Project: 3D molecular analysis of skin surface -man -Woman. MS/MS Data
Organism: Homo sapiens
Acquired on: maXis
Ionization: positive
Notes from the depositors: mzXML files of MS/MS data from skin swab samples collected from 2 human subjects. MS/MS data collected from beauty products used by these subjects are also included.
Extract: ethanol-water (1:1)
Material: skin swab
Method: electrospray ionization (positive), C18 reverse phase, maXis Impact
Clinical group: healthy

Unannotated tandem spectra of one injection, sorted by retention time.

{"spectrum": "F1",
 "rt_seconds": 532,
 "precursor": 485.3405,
 "mz": [126.9200, 181.2351, 234.8623, 243.9265, 253.2353, 270.9783, 284.9485, 303.1935, 304.9181, 311.2718, 316.0084, 327.2465, 343.7426, 359.1494, 371.1618, 398.7305, 420.9998, 425.2612, 454.1166, 467.7970, 478.5757, 481.6935, 482.2519, 483.2397, 483.2703, 483.3616, 483.5208, 483.5690],
 "intensity": [0.68, 0.68, 0.62, 0.38, 0.77, 0.72, 0.58, 0.53, 0.53, 0.98, 0.62, 0.72, 0.64, 0.43, 0.75, 0.36, 0.58, 0.77, 0.66, 0.60, 0.79, 0.38, 0.43, 0.74, 0.62, 1.00, 0.36, 0.38]}

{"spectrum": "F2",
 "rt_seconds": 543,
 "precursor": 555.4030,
 "mz": [127.0366, 128.9661, 135.0059, 151.1478, 174.0135, 181.1521, 200.9556, 216.9290, 226.9549, 235.1308, 242.1985, 265.9668, 270.9832, 286.2737, 287.2712, 300.3416, 301.1733, 326.3076, 328.3183, 352.9724, 362.9459, 417.9879, 418.0733, 480.0353, 491.2464, 515.9111, 521.3586, 522.3678, 525.4059, 534.5169, 541.0248, 552.0880, 552.3469, 552.6317, 553.4235, 553.6237],
 "intensity": [0.61, 0.62, 0.70, 0.65, 0.42, 0.42, 0.42, 0.52, 0.45, 0.40, 0.54, 0.51, 0.58, 0.48, 0.39, 0.40, 0.50, 0.50, 0.45, 0.45, 0.61, 0.43, 0.63, 0.40, 0.45, 0.40, 0.61, 0.63, 0.54, 0.44, 0.65, 0.43, 0.69, 0.77, 0.48, 1.00]}

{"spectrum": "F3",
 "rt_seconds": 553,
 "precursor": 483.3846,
 "mz": [113.0554, 170.0150, 186.8857, 224.2021, 242.1953, 265.9635, 292.7578, 321.8938, 349.1802, 353.0732, 355.2153, 357.1533, 365.0187, 415.1446, 417.2313, 423.9940, 429.2924, 441.3008, 443.2748, 443.3377, 447.3104, 463.2199, 465.1021, 468.4600, 480.3840, 480.5498, 480.8338, 481.2553, 481.3266, 481.5449, 481.5842],
 "intensity": [0.29, 0.26, 0.25, 0.28, 0.36, 0.25, 0.23, 0.29, 0.19, 0.18, 0.18, 0.28, 0.21, 0.33, 0.28, 0.20, 0.28, 0.47, 0.27, 0.25, 0.34, 0.25, 0.20, 0.22, 0.33, 0.22, 0.37, 1.00, 0.24, 0.26, 0.25]}

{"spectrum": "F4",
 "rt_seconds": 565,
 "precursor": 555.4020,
 "mz": [134.9989, 142.9423, 240.8932, 243.1253, 249.0284, 281.9900, 287.2880, 301.2146, 313.3114, 335.1413, 352.9012, 353.8102, 382.3050, 439.7749, 444.4446, 451.3685, 452.4388, 467.3667, 486.2332, 503.7343, 505.0304, 509.4164, 511.2711, 512.2884, 514.2941, 530.6691, 532.0086, 544.3857, 551.3400, 551.6250, 552.3427, 552.6189, 553.2927, 553.4443, 553.4727, 553.6389],
 "intensity": [0.35, 0.85, 0.36, 0.34, 0.34, 0.39, 0.50, 0.49, 0.33, 0.47, 0.39, 0.45, 0.36, 0.43, 0.50, 0.65, 0.43, 0.35, 0.35, 0.41, 0.36, 1.00, 0.36, 0.44, 0.34, 0.35, 0.43, 0.39, 0.40, 0.37, 0.74, 0.67, 0.35, 0.35, 0.66, 0.41]}

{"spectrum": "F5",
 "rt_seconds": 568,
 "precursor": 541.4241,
 "mz": [135.0036, 157.8282, 162.1323, 171.1457, 270.3138, 270.9768, 298.3460, 301.9889, 318.9088, 336.9289, 337.9232, 338.9666, 346.1006, 361.1132, 406.9451, 458.9512, 475.1644, 489.2439, 492.9262, 496.2677, 512.2294, 538.5916, 538.8283, 539.2488, 539.3127, 539.3685, 539.3846, 539.4282, 539.5925],
 "intensity": [0.33, 0.22, 0.28, 0.31, 0.30, 1.00, 0.31, 0.25, 0.23, 0.21, 0.22, 0.26, 0.25, 0.32, 0.40, 0.25, 0.21, 0.22, 0.28, 0.21, 0.31, 0.37, 0.33, 0.24, 0.28, 0.23, 0.21, 0.70, 0.28]}

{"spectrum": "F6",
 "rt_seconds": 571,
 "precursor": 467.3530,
 "mz": [95.0856, 129.9920, 144.0430, 146.0995, 206.9953, 213.9354, 226.9474, 229.8816, 242.0006, 253.9233, 265.9751, 295.7417, 313.7770, 319.8374, 328.9663, 331.0558, 350.9380, 386.9381, 393.3332, 397.1114, 401.2982, 401.9882, 417.9887, 431.3033, 433.4509, 464.5278, 465.2097, 465.3002, 465.4032, 465.5277],
 "intensity": [0.48, 0.54, 0.54, 0.57, 0.57, 0.43, 0.98, 0.38, 0.34, 0.39, 1.00, 0.54, 0.66, 0.57, 0.38, 0.65, 0.41, 0.56, 0.54, 0.38, 0.48, 0.39, 0.60, 0.38, 0.48, 0.41, 0.63, 0.46, 0.38, 0.35]}

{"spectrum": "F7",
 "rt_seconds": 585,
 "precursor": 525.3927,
 "mz": [142.1624, 167.9252, 175.1180, 242.9830, 270.9853, 307.1151, 315.0050, 320.8633, 323.9899, 355.9701, 382.8660, 408.9325, 437.7830, 451.3818, 451.9443, 456.1295, 457.3544, 485.1113, 502.2845, 505.9618, 520.9821, 521.8591, 522.5914, 523.1783, 523.3559, 523.4014, 523.6010],
 "intensity": [0.31, 0.39, 0.29, 0.35, 0.31, 0.44, 0.44, 0.34, 0.28, 0.27, 0.39, 0.26, 0.34, 0.32, 0.22, 0.27, 0.31, 0.23, 0.57, 0.42, 0.40, 0.34, 0.99, 0.42, 0.42, 0.26, 1.00]}

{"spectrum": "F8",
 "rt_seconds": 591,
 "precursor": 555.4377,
 "mz": [104.0690, 129.9851, 131.0719, 160.0335, 249.8111, 270.9720, 278.0077, 298.3411, 324.9109, 419.2136, 422.8723, 491.1211, 497.7186, 499.4694, 507.7759, 529.2860, 550.7658, 550.9947, 551.4465, 551.6435, 552.3575, 552.4687, 552.6329, 552.8414, 553.3515, 553.4482, 553.4844, 553.6364, 553.6518, 553.6661, 553.8806],
 "intensity": [0.30, 0.21, 0.27, 0.23, 0.29, 0.20, 0.22, 0.25, 0.33, 0.25, 0.27, 0.23, 0.22, 0.22, 0.31, 0.28, 0.20, 0.20, 0.23, 0.25, 0.39, 1.00, 0.72, 0.31, 0.25, 0.41, 0.31, 0.27, 0.23, 0.30, 0.25]}

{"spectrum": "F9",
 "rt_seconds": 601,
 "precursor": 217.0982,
 "mz": [87.9292, 134.8488, 161.8766, 184.0052, 188.9291],
 "intensity": [0.81, 1.00, 0.55, 0.10, 0.81]}

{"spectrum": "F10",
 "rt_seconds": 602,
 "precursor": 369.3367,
 "mz": [75.0017, 95.0894, 133.1005, 135.1207, 147.1211, 148.0422, 149.1313, 161.1328, 173.1301, 203.1792, 205.2038, 214.8298, 215.8431, 216.1882, 216.9526, 217.1959, 219.2125, 233.2306, 235.2469, 244.2178, 248.2472, 250.8249, 259.2405, 271.2767, 273.2732, 287.2679, 301.2183, 324.3338, 327.1963, 329.2368, 360.1384, 367.1893],
 "intensity": [0.59, 0.68, 0.66, 0.98, 0.36, 0.24, 0.59, 1.00, 0.48, 0.42, 0.34, 0.44, 0.26, 0.36, 0.66, 0.67, 0.45, 0.72, 0.45, 0.48, 0.44, 0.41, 0.47, 0.51, 0.43, 0.28, 0.43, 0.52, 0.55, 0.44, 0.55, 0.45]}

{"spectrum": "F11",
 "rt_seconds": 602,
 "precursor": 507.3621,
 "mz": [135.0037, 150.0124, 232.8904, 267.8363, 270.9720, 300.9973, 313.3152, 318.9445, 319.8123, 354.2561, 371.1544, 373.3852, 427.8919, 431.3195, 437.1750, 441.3374, 454.6853, 463.3488, 468.3871, 504.3439, 504.8525, 505.1202, 505.3573],
 "intensity": [0.74, 0.90, 0.77, 0.79, 0.57, 0.81, 0.60, 0.81, 0.64, 0.77, 0.64, 0.85, 0.74, 0.89, 0.70, 0.77, 0.92, 0.81, 0.75, 1.00, 0.89, 0.72, 0.66]}

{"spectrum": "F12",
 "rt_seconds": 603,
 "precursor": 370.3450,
 "mz": [91.0564, 103.0524, 105.0743, 111.1214, 119.0838, 131.0878, 135.1216, 137.1346, 138.1409, 142.8465, 146.1100, 147.1139, 159.1134, 159.9303, 160.9487, 161.1532, 162.1425, 174.8231, 175.1486, 179.1756, 189.1580, 203.1790, 207.2128, 230.7663, 234.7770, 259.2378, 268.2640, 301.2217, 310.3142, 324.3241, 330.2704, 341.2385, 347.7317, 355.0693, 368.3274, 368.4256],
 "intensity": [0.13, 0.09, 0.11, 0.12, 0.11, 0.11, 0.13, 0.10, 0.11, 0.13, 0.14, 0.11, 0.14, 0.15, 0.15, 0.12, 0.12, 0.12, 0.16, 0.11, 0.14, 0.09, 0.09, 0.10, 0.11, 0.13, 0.16, 0.13, 0.11, 0.17, 0.13, 0.09, 0.10, 0.11, 0.09, 1.00]}
